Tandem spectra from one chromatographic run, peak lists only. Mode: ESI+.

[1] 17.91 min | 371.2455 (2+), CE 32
86.0962 9
184.0737 53
184.8650 7
202.8737 57
203.8779 8
218.8674 27
220.8858 27
230.8721 7
256.0043 7
285.0090 7
286.9314 11
292.9209 20
293.1508 9
304.9417 79
310.9329 48
311.2957 26
312.2967 14
322.9520 100
323.9511 11
324.9476 22
328.9408 14
335.3918 7
336.9705 16
340.9633 9
342.8883 12
342.9621 10
343.3985 7
362.2604 13

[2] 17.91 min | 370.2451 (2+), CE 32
81.0700 13
83.0849 9
95.0853 17
109.1006 10
123.1161 8
135.1172 17
147.1167 22
161.1315 18
162.1368 7
184.0739 16
202.8739 38
218.8694 19
220.8838 21
256.0048 20
286.9358 10
292.9192 12
304.9409 62
310.9322 28
311.2952 100
322.9518 65
324.9493 17
328.9462 14
335.3932 18
336.9706 10
342.4010 12
342.8955 17
349.4102 14
370.2491 52

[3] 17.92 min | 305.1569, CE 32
51.9403 8
67.9350 12
84.9377 4
102.9483 3
184.8634 2
200.8575 3
201.8652 13
202.8733 34
203.8793 11
216.8902 7
217.8558 3
218.8679 41
219.8743 14
220.8838 53
221.8842 6
230.8667 5
232.8813 3
234.8994 9
242.9052 8
248.8790 2
272.9550 3
290.9631 14
305.1577 100

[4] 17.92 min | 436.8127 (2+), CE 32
67.0548 6
86.0967 14
104.1079 5
115.9855 5
125.0011 7
184.0736 100
205.9547 4
256.7754 5
259.0014 10
264.2676 8
277.0147 6
293.1525 16
293.6500 6
294.1578 8
300.1627 5
301.1662 5
408.8928 6
426.7991 11
427.3071 25
427.8061 35
428.3129 16
436.8112 14
682.0450 5

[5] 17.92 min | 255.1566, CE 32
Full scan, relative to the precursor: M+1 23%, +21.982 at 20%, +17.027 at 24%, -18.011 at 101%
76.9327 30
87.0808 100
95.0868 17
98.9859 20
113.9485 18
140.9149 15
152.9843 18
168.9273 22
196.9567 36
211.0271 18
212.8813 65
215.8912 16
216.8903 34
223.0934 22
227.0244 31
241.0398 30

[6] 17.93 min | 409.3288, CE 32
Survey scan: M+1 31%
140.9799 10
303.3424 9
405.3425 10
409.3274 100

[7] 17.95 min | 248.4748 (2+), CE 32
69.0702 18
90.8859 18
99.0443 39
99.0810 20
115.0758 32
131.0010 18
137.4797 20
146.9746 51
147.9905 49
159.0651 88
186.0093 24
188.0222 89
189.0052 53
203.0260 21
203.8817 25
217.0120 26
220.0370 33
220.4449 69
227.4517 100
227.9521 48
229.4480 26
233.1531 29
234.0282 54
236.0177 19
236.4579 51
239.2264 20
289.9184 23
309.4265 19

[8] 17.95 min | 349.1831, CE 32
67.0780 1
139.0157 2
200.8797 5
215.8621 1
216.8711 4
218.8915 4
272.9810 6
302.7824 1
302.9480 4
320.9574 6
349.1831 100

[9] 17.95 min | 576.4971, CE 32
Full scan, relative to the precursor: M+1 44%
64.0510 3
64.0579 3
149.0222 2
326.6865 2
576.4978 100

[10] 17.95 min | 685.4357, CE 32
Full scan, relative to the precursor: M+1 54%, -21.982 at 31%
72.0198 2
169.8312 2
184.0715 10
434.7737 2
511.8086 2
685.4358 100

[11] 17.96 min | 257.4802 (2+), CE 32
51.9407 13
67.9350 15
87.0805 17
125.0264 50
140.0685 13
145.9668 13
146.9768 14
166.9471 13
180.9615 90
182.9419 17
194.9784 50
195.9829 12
196.9554 85
201.8830 13
202.8843 60
203.8833 15
210.9719 100
211.9372 13
214.9673 15
217.8839 38
218.8832 49
219.8792 18
220.8828 12
224.9887 41
227.4582 12
236.4546 13
243.0000 16
499.8931 12

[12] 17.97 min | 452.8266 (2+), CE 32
86.0964 12
124.9996 5
184.0734 100
259.0016 11
264.2696 7
293.1514 17
293.6528 5
294.1578 14
300.1601 4
426.8006 8
427.3073 27
427.8076 45
428.3076 18
436.3146 5
436.8119 15
437.3130 6
443.8192 6
608.3702 6

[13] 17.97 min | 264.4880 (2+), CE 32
57.9352 7
72.9374 5
74.9380 11
96.9380 12
128.9647 9
135.9708 5
146.9741 21
203.8826 5
206.8686 7
208.8840 7
209.8758 11
210.8807 11
218.4484 8
220.4432 25
220.9471 6
226.9574 5
227.4514 100
227.9518 33
229.4492 13
229.9523 7
234.4596 50
234.9604 14
236.4566 50
236.9552 14
243.4642 23
243.9660 7
271.9103 5
289.9188 18

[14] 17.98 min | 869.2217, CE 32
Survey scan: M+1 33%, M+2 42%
86.0965 42
104.1068 51
134.8619 36
146.9835 33
184.0735 90
207.9987 100
264.2720 30
302.7533 30
302.8201 44
584.1793 42
869.2173 92

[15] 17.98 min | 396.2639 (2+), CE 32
57.0702 6
86.0962 16
100.1128 8
159.1255 20
168.0767 6
184.0736 100
259.0035 11
293.1519 15
294.1573 9
300.1608 9
305.2459 5
311.2102 39
340.2035 8
370.7438 21
371.2466 30
371.7439 42
380.7473 14
387.2502 6
387.7538 7
444.4356 5
496.2538 9

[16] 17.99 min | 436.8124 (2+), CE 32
67.0541 5
86.0960 15
95.0854 6
120.0247 5
125.0000 7
184.0736 100
259.0021 10
264.2701 5
293.1508 14
294.1617 10
294.6633 5
302.7921 6
427.3092 20
427.8082 30
428.3050 14
436.8121 7
443.8082 6
608.3710 6

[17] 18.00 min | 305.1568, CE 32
51.9403 7
67.9350 12
84.9380 4
102.9483 4
201.8656 14
202.8733 35
203.8802 11
216.8901 7
217.8545 3
218.8682 43
219.8749 14
220.8840 57
221.8842 6
230.8673 4
232.8840 4
234.8996 9
236.8788 2
242.9062 8
272.9515 3
290.9626 15
305.1579 100

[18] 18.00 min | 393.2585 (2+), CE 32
86.0970 13
125.0001 5
184.0736 100
251.1225 5
256.0013 6
259.0040 9
262.2542 10
302.7817 4
318.1735 5
383.7570 21
384.2546 11
384.7532 54

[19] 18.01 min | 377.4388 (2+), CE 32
90.9769 11
202.8734 14
218.8690 14
260.9330 20
278.9426 27
296.9520 33
298.9511 12
302.7801 12
310.9736 13
312.3728 11
316.9607 24
321.3773 11
321.8783 12
328.4044 12
331.3983 11
340.4016 38
340.9077 25
346.9223 11
347.4133 13
347.9102 12
348.9126 21
349.4082 100
349.9081 51
356.4178 23
356.9104 11
358.4152 24
358.9161 19
365.4223 11

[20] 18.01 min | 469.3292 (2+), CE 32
80.9479 2
120.3776 2
149.8405 2
158.9615 2
189.0161 3
198.4801 2
201.8659 2
203.8801 2
217.8595 2
309.8198 2
329.1732 8
407.8359 4
411.8684 3
437.8921 3
455.8899 11
469.3332 100
914.6620 2

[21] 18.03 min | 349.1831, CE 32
64.9776 1
67.9352 1
80.9474 1
85.9466 1
139.0159 2
151.9628 1
200.8788 4
216.8728 3
218.8918 4
272.9821 9
302.9480 5
320.9588 8
349.1833 100

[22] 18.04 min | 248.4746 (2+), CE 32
57.9351 11
73.3562 11
96.9382 17
99.0440 31
114.9482 13
123.2451 11
128.9643 13
146.9747 25
147.9906 32
159.0648 70
186.0058 23
188.0228 58
189.0060 33
206.0313 14
216.0930 16
217.0126 13
220.4456 24
220.9419 15
227.4526 100
227.9533 33
229.4507 23
233.1569 38
234.0289 41
235.0227 19
236.4584 42
236.9640 13
289.9202 27
310.9023 11

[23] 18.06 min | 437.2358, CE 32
184.0732 10
202.8712 2
220.8828 2
415.1949 2
437.2346 100

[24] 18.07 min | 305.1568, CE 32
51.9403 8
67.9350 11
84.9379 3
102.9486 3
184.8637 2
201.8657 14
202.8732 33
203.8798 11
216.8896 6
217.8553 3
218.8679 42
219.8748 15
220.8839 54
221.8846 4
230.8656 4
232.8813 3
234.8988 9
242.9055 7
277.8531 3
290.9622 15
305.1577 100

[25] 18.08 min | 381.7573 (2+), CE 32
53.7713 7
71.0865 8
86.0965 11
100.1119 12
101.1156 7
105.0337 8
122.7659 8
131.0009 10
136.7926 7
184.0735 100
235.0273 10
241.5897 8
261.6368 16
330.1151 7
381.7581 49
630.3635 7

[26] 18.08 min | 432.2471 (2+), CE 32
71.0730 4
86.0964 44
125.0002 15
140.9842 5
155.9623 10
163.0161 17
169.9778 5
181.0247 4
184.0733 41
189.0061 7
190.0051 5
386.1711 8
419.2546 12
478.3287 100
479.3323 20
550.3293 5

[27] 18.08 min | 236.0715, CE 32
51.9404 17
67.9350 8
80.9480 10
83.9298 15
101.9407 10
104.9483 10
105.0339 12
106.9442 14
106.9642 15
107.9616 100
108.9596 26
119.9514 11
125.9713 39
127.9682 16
130.9435 13
132.9590 9
174.0061 82
175.9971 18
176.0227 39
189.9566 12
190.0388 9
192.9181 8
193.9991 10
204.0192 10
207.9685 20
208.0498 11
221.9545 14
222.0321 10

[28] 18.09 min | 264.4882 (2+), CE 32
57.9349 5
74.9377 9
96.9384 10
114.9480 5
128.9638 7
135.9700 5
146.9747 16
206.8657 4
208.8826 5
209.8781 7
210.8795 8
218.4481 8
218.8689 4
220.4443 27
220.9443 8
227.4516 100
227.9519 33
229.4487 11
229.9521 4
234.4598 43
234.9597 16
236.4566 46
236.9556 14
241.8610 5
243.4648 14
243.9635 5
271.9088 4
289.9183 14

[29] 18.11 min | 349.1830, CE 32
139.0157 2
200.8786 5
216.8737 4
218.8906 5
272.9833 7
302.7651 1
302.9467 6
320.9603 7
338.9656 1
349.1828 100

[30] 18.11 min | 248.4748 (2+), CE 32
57.0699 19
69.0691 15
96.9380 17
99.0444 18
115.0750 15
116.9852 12
126.3740 15
128.9615 15
146.9741 30
147.9903 39
159.0653 66
186.0049 26
188.0221 83
189.0050 37
217.0084 25
220.4427 44
227.4523 100
227.9518 32
229.4495 29
233.1551 31
234.0288 26
235.0156 20
236.4561 50
236.9557 23
289.9188 38

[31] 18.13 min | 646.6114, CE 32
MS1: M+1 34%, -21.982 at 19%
148.1346 1
277.2146 4
278.2199 3
302.7780 1
646.6080 100

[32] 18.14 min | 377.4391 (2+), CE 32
80.9479 9
83.9290 7
90.9762 12
96.9376 8
101.7237 7
115.4911 6
202.8707 13
218.8676 10
220.8875 8
260.9301 12
271.8628 7
278.9418 18
296.9521 24
298.9498 11
302.7969 12
314.9651 7
316.9578 17
321.3769 11
328.3982 19
337.4065 13
340.4045 40
340.9038 18
348.9147 21
349.4080 100
349.9055 49
356.4103 19
356.9156 10
358.4112 22

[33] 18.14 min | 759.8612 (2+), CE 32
125.0000 5
184.0735 100
185.0767 14
598.8902 8

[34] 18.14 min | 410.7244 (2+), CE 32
80.9479 100
107.5604 40
164.9231 34
184.0741 56
304.4168 38
321.2032 40
343.1890 35
407.6922 31

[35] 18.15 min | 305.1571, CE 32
51.9403 8
67.9351 13
84.9378 4
102.9479 3
184.8623 3
201.8657 16
202.8734 38
203.8794 11
216.8896 7
217.8578 4
218.8680 45
219.8750 17
220.8840 58
221.8850 6
230.8670 4
232.8817 3
234.8992 10
236.8800 3
242.9046 7
272.9539 2
277.8534 3
290.9625 17
305.1581 100

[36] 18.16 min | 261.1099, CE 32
51.9404 18
67.9351 20
102.9483 18
133.9756 20
202.8693 38
217.0402 35
218.8692 29
219.8753 29
220.8789 100
247.0532 53

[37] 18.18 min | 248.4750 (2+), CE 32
85.0653 12
96.9360 13
99.0437 15
115.0756 21
128.9655 14
146.9740 31
147.9911 37
159.0661 58
159.0936 11
175.9861 14
188.0220 56
189.0049 28
203.9888 12
208.8837 12
218.4460 15
220.0409 16
220.4438 47
220.9420 15
227.4519 100
227.9507 40
229.4494 15
233.1554 27
234.0283 38
235.0164 11
236.4562 30
236.9586 23
289.9175 37
307.4788 12

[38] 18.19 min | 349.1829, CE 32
139.0154 2
200.8787 5
216.8734 5
218.8909 4
220.8837 1
272.9829 7
302.9472 5
320.9615 8
338.9730 1
349.1831 100

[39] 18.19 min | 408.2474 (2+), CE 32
71.0727 5
71.0860 5
86.0965 35
125.0004 14
131.0013 4
155.9616 5
163.0154 17
170.9939 5
171.9945 5
184.0740 22
186.0081 5
189.0052 10
190.0023 12
203.0205 4
226.0411 5
240.0538 5
335.1554 4
337.1696 12
338.1653 46
339.1676 8
419.2545 11
478.3289 100
479.3315 20
502.3290 10

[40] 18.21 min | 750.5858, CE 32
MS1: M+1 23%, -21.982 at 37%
184.0744 1
203.0520 1
570.5273 1
588.5408 1
750.5858 100

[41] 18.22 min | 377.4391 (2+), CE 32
110.3217 6
120.2840 6
201.8635 8
202.8721 16
218.8697 8
260.9314 16
278.9422 22
296.9541 24
297.2314 7
298.9470 11
310.9657 8
314.9641 10
316.9596 20
321.3788 8
328.3990 17
328.9049 11
331.3922 6
337.4089 13
340.3981 30
340.8963 8
347.4010 9
348.9131 14
349.4084 100
349.9081 67
356.4151 24
356.9207 9
358.4071 15
358.9124 12

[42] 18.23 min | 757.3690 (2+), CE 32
184.0737 55
291.8059 20
302.7985 16
303.8062 17
307.7997 10
313.7936 11
314.7948 10
372.7141 18
374.7277 21
405.8741 25
435.9267 14
437.9145 13
439.9142 29
453.9261 14
538.8500 10
552.8741 12
564.8519 18
580.9097 13
582.8686 18
584.9017 17
594.8967 48
596.9023 28
597.8904 11
598.8920 100
599.8872 14
610.9006 10
612.9049 90
916.8304 22

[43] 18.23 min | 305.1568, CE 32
51.9403 8
67.9351 14
84.9375 4
102.9481 3
184.8615 3
201.8656 15
202.8731 37
203.8800 12
216.8901 7
217.8571 4
218.8682 46
219.8748 16
220.8839 63
221.8853 6
230.8664 5
232.8850 3
234.8996 10
242.9046 9
272.9476 3
277.8511 3
290.9625 17
305.1578 100

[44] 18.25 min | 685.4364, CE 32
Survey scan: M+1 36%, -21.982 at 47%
92.8875 1
184.0731 4
187.9118 1
216.2642 1
685.4319 100

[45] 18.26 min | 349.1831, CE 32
80.9477 1
139.0148 2
159.8136 1
200.8791 6
201.8848 1
216.8740 4
218.8910 4
219.8823 1
272.9822 7
302.9468 5
320.9586 8
349.1829 100

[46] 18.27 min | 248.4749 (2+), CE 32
96.9374 25
99.0433 26
115.0758 11
130.9995 16
146.9743 37
147.9902 40
159.0650 67
162.9914 12
163.0377 10
186.0064 30
188.0217 52
189.0040 22
203.8794 14
217.0116 16
220.0426 13
220.4435 53
227.4515 100
227.9519 33
229.4483 30
233.1532 33
234.0314 24
235.0144 18
236.4574 43
236.9589 18
251.5139 11
289.9216 27
302.7743 14
376.9370 11

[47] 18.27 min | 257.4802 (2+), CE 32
67.9350 14
80.9481 37
87.0812 12
115.4168 9
125.0267 39
146.9768 12
148.8519 9
166.9470 20
172.6281 9
180.9611 72
182.9410 15
194.9780 31
196.9569 69
197.9583 13
201.8679 10
202.8855 43
203.8839 17
210.9722 100
214.9668 15
216.8764 16
217.8825 39
218.8828 40
219.8817 16
224.9892 35
225.1136 14
227.4539 16
236.4572 20
243.0001 15

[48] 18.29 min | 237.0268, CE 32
71.0493 23
73.0469 13
76.9322 12
82.9444 9
85.0641 6
90.9758 6
93.9347 11
94.9428 9
106.9435 53
107.0509 9
108.9593 100
116.9839 6
120.9580 8
122.9738 10
126.9692 10
132.9778 6
144.9779 7
148.9728 11
150.9890 11
160.9733 8
161.0089 8
189.0046 9
191.0228 17
205.0003 8
207.0677 12
209.0287 11
222.9514 12
223.0639 70

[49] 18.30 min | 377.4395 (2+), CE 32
80.9489 8
90.9773 10
202.8726 8
260.9326 8
266.9836 8
278.9419 15
281.3734 8
296.9554 21
310.9709 10
312.3727 10
316.9599 15
321.3816 13
328.4017 16
328.9050 10
330.9745 9
331.4009 15
335.8757 8
337.4106 9
340.4021 28
340.9028 18
347.4131 10
348.9158 14
349.4091 100
349.9074 34
356.4191 20
356.9199 8
358.4084 27
358.9169 8

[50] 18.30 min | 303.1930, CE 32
67.9351 15
80.9480 22
90.9764 13
185.8755 13
186.8835 14
199.8719 17
200.8785 61
201.8859 22
202.8852 20
214.9154 13
216.8743 63
217.8824 17
218.8901 97
219.8811 13
226.8814 18
230.8767 17
232.8958 25
242.8786 16
244.8897 68
256.8400 13
256.8917 26
257.8418 19
260.8853 20
271.1510 18
274.9062 100
275.8484 37
288.9684 25
303.1899 73

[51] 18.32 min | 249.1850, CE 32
96.9384 2
115.0751 1
116.9841 1
131.0012 1
146.9744 4
147.9908 3
161.0973 2
163.0402 1
189.0061 3
193.9945 1
205.0042 1
217.0062 1
218.8685 2
220.9442 1
227.9525 4
233.1534 9
235.0161 1
236.9608 1
249.1862 100

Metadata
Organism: Homo sapiens
MS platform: Thermo Q Exactive HF-X Orbitrap
Study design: Pilot study testing the feasibility of untargeted metabolomics on human seminal plasma from a cohort on environmental effects on sperm and development. Samples are grouped by semen quality and live birth outcome, alongside NIST plasma reference material and pooled QC samples.
Sample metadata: material: seminal plasma; clinical group: normal semen quality; birth outcome: Not-live birth; seminal quality: NSQ
Title: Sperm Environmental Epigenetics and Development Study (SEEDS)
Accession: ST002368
